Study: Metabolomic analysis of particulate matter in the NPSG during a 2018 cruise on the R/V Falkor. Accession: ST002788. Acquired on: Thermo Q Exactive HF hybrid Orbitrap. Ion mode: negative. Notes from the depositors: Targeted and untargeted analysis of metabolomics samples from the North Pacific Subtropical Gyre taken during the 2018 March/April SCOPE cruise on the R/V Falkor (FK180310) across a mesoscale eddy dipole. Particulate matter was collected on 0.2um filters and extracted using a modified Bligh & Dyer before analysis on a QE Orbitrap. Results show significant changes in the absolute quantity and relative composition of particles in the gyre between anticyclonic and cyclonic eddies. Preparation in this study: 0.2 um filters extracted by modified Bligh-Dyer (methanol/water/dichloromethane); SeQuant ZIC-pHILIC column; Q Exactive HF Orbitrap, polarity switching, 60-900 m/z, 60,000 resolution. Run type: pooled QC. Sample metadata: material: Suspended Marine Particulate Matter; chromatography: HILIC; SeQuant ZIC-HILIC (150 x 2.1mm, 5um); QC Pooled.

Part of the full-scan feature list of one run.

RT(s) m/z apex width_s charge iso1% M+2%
1258 175.062 6.1e5 10 - - -
1258 107.043 5.8e5 13 - - -
1258 463.849 5.6e5 48 - - -
1258 162.066 5.3e5 4 - - -
1258 160.051 4.3e5 5 - - -
1258 111.019 4.3e5 8 - - -
1258 164.046 4.1e5 4 - - -
1258 133.040 3.9e5 14 - - -
1258 119.024 3.8e5 13 - - -
1258 116.024 3.5e5 15 - - -
1258 138.030 3.4e5 6 - - -
1258 500.816 3.4e5 10 - - -
1258 728.763 3.3e5 16 - - -
1258 75.008 3.2e5 22 - - -
1258 187.062 3.2e5 5 - - -
1258 150.030 2.8e5 13 - - -
1258 146.035 2.7e5 7 - - -
1258 205.073 2.6e5 14 - - -
1258 137.035 2.3e5 5 - - -
1258 173.046 2.2e5 9 - - -
1258 769.771 2.2e5 4 - - -
1258 375.376 2.1e5 7 - - -
1258 87.044 2.1e5 12 - - -
1258 814.232 1.7e5 9 - - -
1258 110.043 1.7e5 28 - - -
1258 855.723 1.5e5 5 - - -
1258 96.969 1.4e5 8 - - -
1258 129.091 1.1e5 7 - - -
1259 90.970 5.9e5 17 - - -
1259 569.315 5.7e5 15 - - -
1259 114.935 3.0e5 35 - - -
1259 270.917 2.2e5 9 - - -
1259 73.028 1.8e5 5 - - -
1260 390.870 6.5e5 22 - - -
1260 496.836 5.9e5 41 - - -
1260 337.888 5.8e5 38 - - -
1260 842.723 3.1e5 21 - - -
1260 781.244 1.6e5 8 - - -
1261 790.073 2.7e5 8 - - -
1261 873.378 2.0e5 8 - - -
1261 352.862 1.9e5 43 - - -
1262 61.027 3.1e5 38 - - -
1262 82.974 2.1e5 38 - - -
1262 459.860 1.5e5 29 - - -
1265 516.333 5.6e5 43 - - -
1265 173.046 4.9e5 4 - - -
1265 90.009 4.2e5 11 - - -
1265 147.067 4.1e5 6 - - -
1265 119.024 3.8e5 5 - - -
1265 177.077 2.8e5 20 - - -
1265 202.073 2.8e5 8 - - -
1265 146.035 2.7e5 7 - - -
1265 160.051 2.4e5 7 - - -
1265 196.935 2.2e5 10 - - -
1265 166.061 2.2e5 8 - - -
1265 134.972 1.8e5 9 - - -
1266 258.909 3.6e5 39 - - -
1266 177.946 3.4e5 41 - - -
1266 830.730 2.6e5 7 - - -
1266 96.008 1.5e5 5 - - -
1267 675.280 4.5e5 44 2 70 -
1267 123.970 4.3e5 47 - - -
1267 795.407 2.9e5 8 - - -
1267 61.004 2.1e5 12 - - -
1267 123.019 1.7e5 7 - - -
1268 682.768 1.9e5 5 - - -
1269 190.943 6.9e5 46 - - -
1269 496.337 6.7e5 46 - - -
1269 187.062 3.0e5 6 - - -
1269 376.881 6.1e5 53 - - -
1269 556.806 5.5e5 27 - - -
1269 622.297 4.5e5 26 - - -
1269 227.359 2.9e5 40 - - -
1269 416.899 2.5e5 9 - - -
1269 73.028 1.5e5 11 - - -
1270 410.867 6.2e5 51 - - -
1270 124.000 6.1e5 35 - - -
1270 574.820 5.9e5 26 - - -
1270 833.726 4.4e5 17 - - -
1270 443.853 4.4e5 20 - - -
1270 246.898 3.0e5 55 - - -
1270 842.723 2.3e5 15 - - -
1270 702.794 2.1e5 9 - - -
1271 463.351 5.8e5 32 - - -
1271 523.820 5.5e5 22 - - -
1271 760.085 4.1e5 24 - - -
1271 168.961 2.9e5 24 - - -
1271 101.034 1.4e5 4 - - -
1272 602.303 6.4e5 37 - - -
1272 761.750 3.9e5 33 - - -
1272 315.902 3.6e5 20 - - -
1272 473.861 3.2e5 5 - - -
1272 622.796 3.0e5 34 - - -
1272 208.953 1.6e5 17 - - -
1273 60.870 7.0e5 14 - - -
1273 124.971 3.6e5 29 - - -
1273 667.285 2.9e5 15 - - -
1273 237.932 1.8e5 12 - - -
1274 516.832 6.0e5 22 - - -
1274 246.942 4.2e5 20 - - -
1274 614.302 3.3e5 17 - - -
1274 860.381 3.2e5 15 - - -
1274 768.737 2.2e5 12 - - -
1274 711.764 1.9e5 6 - - -
1275 61.017 5.4e5 13 - - -
1275 676.111 5.4e5 14 - - -
1275 684.110 5.0e5 10 - - -
1275 754.752 4.5e5 25 - - -
1275 593.809 4.3e5 25 - - -
1275 227.361 3.7e5 20 - - -
1275 811.762 3.2e5 8 - - -
1275 728.261 3.1e5 25 - - -
1275 629.785 3.0e5 15 - - -
1275 91.021 2.9e5 50 - - -
1275 486.856 2.6e5 20 - - -
1275 273.925 2.4e5 19 - - -
1276 780.758 6.7e5 11 - - -
1276 420.864 6.7e5 28 - - -
1276 724.768 5.8e5 11 - - -
1276 732.428 5.4e5 21 - - -
1276 833.739 5.0e5 10 - - -
1276 822.754 3.9e5 27 - - -
1276 750.262 3.3e5 8 - - -
1276 823.408 3.1e5 9 - - -
1276 789.779 2.6e5 7 - - -
1276 697.441 2.6e5 10 - - -
1276 283.264 2.2e5 6 - - -
1276 834.727 2.1e5 11 - - -
1277 845.225 5.4e5 18 2 71 -
1277 752.758 5.3e5 22 - - -
1277 704.107 3.7e5 11 - - -
1277 485.855 3.6e5 36 - - -
1277 387.879 2.4e5 5 - - -
1278 549.319 6.1e5 34 2 106 -
1278 315.402 5.6e5 20 - - -
1278 761.250 5.3e5 23 - - -
1278 682.768 3.6e5 5 - - -
1278 795.408 3.4e5 14 - - -
1278 692.782 3.4e5 19 - - -
1278 803.745 3.4e5 7 - - -
1278 738.113 3.1e5 21 - - -
1278 788.732 2.5e5 10 - - -
1278 277.925 6.1e5 17 - - -
1278 716.789 4.9e5 19 - - -
1278 708.768 4.8e5 13 - - -
1278 661.452 4.8e5 22 - - -
1278 803.070 4.7e5 9 - - -
1278 119.024 4.4e5 7 - - -
1278 146.979 3.5e5 27 - - -
1278 500.815 2.5e5 12 - - -
1278 878.712 2.4e5 11 - - -
1278 120.019 1.8e5 7 - - -
1279 715.754 5.1e5 15 - - -
1279 576.803 4.5e5 27 - - -
1279 124.982 4.2e5 30 - - -
1279 185.971 2.6e5 14 - - -
1280 470.838 3.9e5 17 - - -
1280 694.807 3.1e5 31 - - -
1280 768.084 2.6e5 7 - - -
1280 838.392 2.3e5 8 - - -
1281 270.929 6.3e5 38 - - -
1281 101.988 3.9e5 25 - - -
1281 402.373 3.8e5 30 - - -
1281 803.243 3.0e5 8 - - -
1282 610.824 4.2e5 19 - - -
1282 652.817 3.3e5 35 - - -
1282 82.974 3.1e5 12 - - -
1282 515.851 2.9e5 19 - - -
1282 270.917 2.0e5 8 - - -
1283 674.800 6.4e5 6 - - -
1283 732.761 5.6e5 11 - - -
1283 830.729 3.2e5 16 - - -
1283 102.989 3.1e5 44 - - -
1283 187.955 2.0e5 6 - - -
1283 313.903 1.9e5 5 - - -
1284 431.869 6.7e5 6 - - -
1284 381.880 6.0e5 11 - - -
1284 527.832 5.4e5 7 - - -
1284 60.870 4.9e5 10 - - -
1284 689.442 4.8e5 15 - - -
1284 697.108 4.3e5 10 - - -
1284 462.868 3.2e5 46 - - -
1284 747.087 3.1e5 14 - - -
1284 323.899 2.9e5 12 - - -
1284 644.298 2.5e5 10 - - -
1285 508.850 5.5e5 23 - - -
1285 705.799 5.1e5 11 - - -
1285 699.773 4.3e5 11 - - -
1285 473.860 3.9e5 6 - - -
1285 739.427 3.1e5 7 - - -
1285 800.771 2.9e5 10 - - -
1285 805.737 2.9e5 18 - - -
1285 112.984 2.3e5 10 - - -
1285 860.382 2.2e5 5 - - -
1285 782.075 4.6e5 10 - - -
1285 609.789 4.6e5 23 - - -
1285 227.358 3.9e5 14 - - -
1285 790.075 3.6e5 7 - - -
1285 833.740 3.6e5 7 - - -
1285 343.897 3.4e5 27 - - -
